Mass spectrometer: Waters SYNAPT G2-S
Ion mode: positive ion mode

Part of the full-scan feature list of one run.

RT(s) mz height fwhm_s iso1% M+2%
123 192.945 1.6e2 19 - -
123 269.915 1.6e2 8 - -
123 301.858 9.0e1 10 - -
124 137.964 5.4e2 8 - -
124 114.970 2.2e2 13 - -
124 298.833 2.1e2 13 - -
124 222.957 1.6e2 8 - -
124 262.859 1.5e2 8 - -
124 105.033 1.4e2 3 - -
124 116.028 1.3e2 14 - -
124 118.920 1.3e2 29 - -
124 363.784 1.2e2 5 - -
125 186.899 2.2e2 11 - -
125 206.915 1.9e2 9 - -
125 101.964 1.7e2 16 - -
125 138.962 1.7e2 10 - -
125 126.988 1.5e2 8 - -
125 140.958 1.4e2 8 - -
125 187.125 9.3e1 7 - -
125 102.013 3.4e2 23 - -
125 234.935 1.9e2 9 - -
125 302.820 1.5e2 9 - -
125 114.983 1.4e2 8 - -
126 179.926 4.9e2 15 - -
126 213.886 2.9e2 5 - -
126 138.965 2.3e2 6 - -
126 131.952 2.0e2 15 - -
126 250.875 1.5e2 8 - -
126 197.893 9.3e1 7 - -
128 127.979 5.2e2 9 - -
128 201.888 2.1e2 5 - -
128 151.918 1.9e2 6 - -
128 112.967 1.1e2 7 - -
130 125.985 3.2e2 17 - -
130 114.965 2.8e2 8 - -
130 156.043 2.7e2 10 - -
130 141.935 2.2e2 16 - -
130 190.944 1.0e2 8 - -
131 194.936 6.2e2 6 - -
131 183.921 2.7e2 20 - -
131 153.913 2.2e2 9 - -
131 259.892 1.7e2 9 - -
131 140.992 1.3e2 14 - -
132 104.009 3.8e2 17 - -
132 143.959 2.5e2 9 - -
132 134.941 2.3e2 12 - -
132 271.904 2.1e2 8 - -
132 269.919 1.6e2 8 - -
132 179.064 1.4e2 7 - -
132 191.914 1.3e2 18 - -
132 70.942 1.3e2 19 - -
132 196.000 9.5e1 10 - -
132 194.906 1.8e2 8 - -
132 89.940 1.3e2 13 - -
132 140.069 9.1e1 5 - -
133 268.909 3.3e2 7 - -
133 190.934 2.3e2 5 - -
133 114.948 2.0e2 11 - -
133 166.958 1.7e2 19 - -
133 86.953 1.7e2 9 - -
133 140.968 1.6e2 10 - -
133 138.989 1.3e2 20 - -
133 302.818 1.2e2 6 - -
134 141.003 4.2e2 12 - -
134 94.964 2.4e2 25 - -
134 112.971 1.0e2 15 - -
135 192.939 3.4e2 12 - -
135 191.942 2.7e2 7 - -
135 170.978 2.5e2 17 - -
135 124.956 2.4e2 22 - -
135 105.034 2.0e2 5 - -
135 126.986 1.9e2 4 - -
135 228.896 1.5e2 9 - -
135 199.179 1.5e2 14 - -
135 293.854 1.2e2 13 - -
135 194.953 9.4e1 16 - -
136 209.979 1.7e2 10 - -
136 172.977 1.5e2 4 - -
136 312.844 1.1e2 11 - -
136 429.241 1.0e2 10 - -
136 152.903 4.2e2 4 - -
136 201.888 2.6e2 6 - -
136 280.095 2.5e2 31 - -
136 152.056 2.2e2 9 - -
136 138.971 2.1e2 14 - -
136 624.632 1.9e2 11 - -
136 122.059 1.8e2 10 - -
136 408.786 1.4e2 4 - -
136 275.887 9.9e1 7 - -
137 210.934 4.3e2 11 - -
137 152.979 1.7e2 13 - -
137 190.942 1.1e2 11 - -
138 142.964 3.0e2 18 - -
138 131.950 1.8e2 11 - -
138 191.142 1.5e2 10 - -
139 175.919 4.8e2 20 - -
139 202.893 2.2e2 21 - -
139 91.055 2.0e2 5 - -
139 101.959 9.5e1 10 - -
141 194.933 2.8e2 7 - -
141 161.096 2.4e2 19 - -
141 309.936 1.5e2 11 - -
141 318.792 1.5e2 9 - -
141 158.962 1.3e2 9 - -
141 109.969 1.3e2 7 - -
142 103.956 1.9e2 19 - -
142 112.955 1.6e2 11 - -
143 155.974 3.1e2 12 - -
143 347.816 1.6e2 4 - -
143 131.932 1.3e2 5 - -
143 89.940 1.1e2 7 - -
143 234.905 9.1e1 12 - -
144 177.957 4.0e2 20 - -
144 195.908 2.5e2 9 - -
144 236.937 1.9e2 13 - -
144 186.900 1.7e2 13 - -
144 130.007 1.5e2 58 - -
144 165.912 1.1e2 7 - -
144 193.906 5.2e2 9 - -
144 114.968 3.5e2 12 - -
144 139.963 3.1e2 3 - -
144 194.927 1.0e2 5 - -
145 250.879 2.9e2 9 - -
145 231.887 1.9e2 8 - -
145 208.942 1.8e2 8 - -
145 152.900 1.5e2 11 - -
145 183.975 1.3e2 12 - -
146 191.938 5.4e2 14 - -
146 234.933 3.5e2 3 - -
146 173.078 2.4e2 27 - -
146 159.116 1.2e2 12 - -
146 178.909 6.9e1 5 - -
147 395.673 2.4e2 10 - -
147 260.888 1.5e2 15 - -
147 219.934 1.4e2 15 - -
147 195.927 3.4e2 3 - -
147 192.939 3.0e2 8 - -
147 98.970 2.9e2 8 - -
147 127.956 2.0e2 15 - -
147 259.868 1.3e2 6 - -
147 135.043 1.2e2 9 - -
147 114.964 1.2e2 6 - -
148 194.116 6.9e2 8 - -
148 116.975 2.4e2 5 - -
148 201.886 2.0e2 6 - -
148 93.974 1.7e2 19 - -
148 249.883 1.4e2 10 - -
148 208.912 1.4e2 5 - -
148 133.928 1.3e2 19 - -
148 204.949 9.4e1 13 - -
148 297.862 7.5e1 9 - -
149 261.906 1.7e2 5 - -
149 245.877 1.4e2 14 - -
149 392.816 1.4e2 9 - -
149 145.035 1.2e2 10 - -
149 209.979 1.2e2 10 - -
149 272.877 1.2e2 10 - -
149 318.792 9.3e1 10 - -
150 209.982 3.8e2 3 - -
150 226.898 1.4e2 7 - -
150 114.984 1.2e2 10 - -
150 144.982 1.2e2 8 - -
150 212.983 1.1e2 5 - -
151 240.888 1.8e2 9 - -
151 130.965 1.4e2 17 - -
153 111.968 3.3e2 6 - -
153 191.933 3.1e2 13 - -
153 214.919 2.8e2 10 - -
153 298.832 2.7e2 8 - -
153 172.977 1.7e2 6 - -
153 154.979 1.6e2 16 - -
154 151.922 3.2e2 5 - -
154 182.029 2.5e2 11 - -
154 109.969 1.8e2 9 - -
154 168.954 1.8e2 10 - -
155 201.885 2.4e2 9 - -
155 141.934 1.8e2 23 - -
155 328.876 1.8e2 10 - -
155 183.975 1.7e2 4 - -
155 99.972 1.5e2 4 - -
155 270.887 1.1e2 9 - -
155 329.849 9.4e1 8 - -
155 210.931 2.5e2 4 - -
155 118.920 1.8e2 9 - -
155 219.937 1.6e2 4 - -
155 179.917 1.4e2 22 - -
156 213.887 2.6e2 20 - -
156 271.905 2.3e2 10 - -
156 92.966 2.1e2 8 - -
156 236.935 1.1e2 12 - -
157 141.003 3.3e2 10 - -
157 184.884 3.2e2 13 - -
157 282.859 2.5e2 7 - -
157 212.983 1.7e2 3 - -
157 234.908 1.6e2 3 - -
157 240.892 1.5e2 7 - -
157 232.945 8.7e1 8 - -
157 307.859 8.6e1 5 - -
157 131.930 4.5e2 5 - -
157 114.971 3.8e2 6 - -
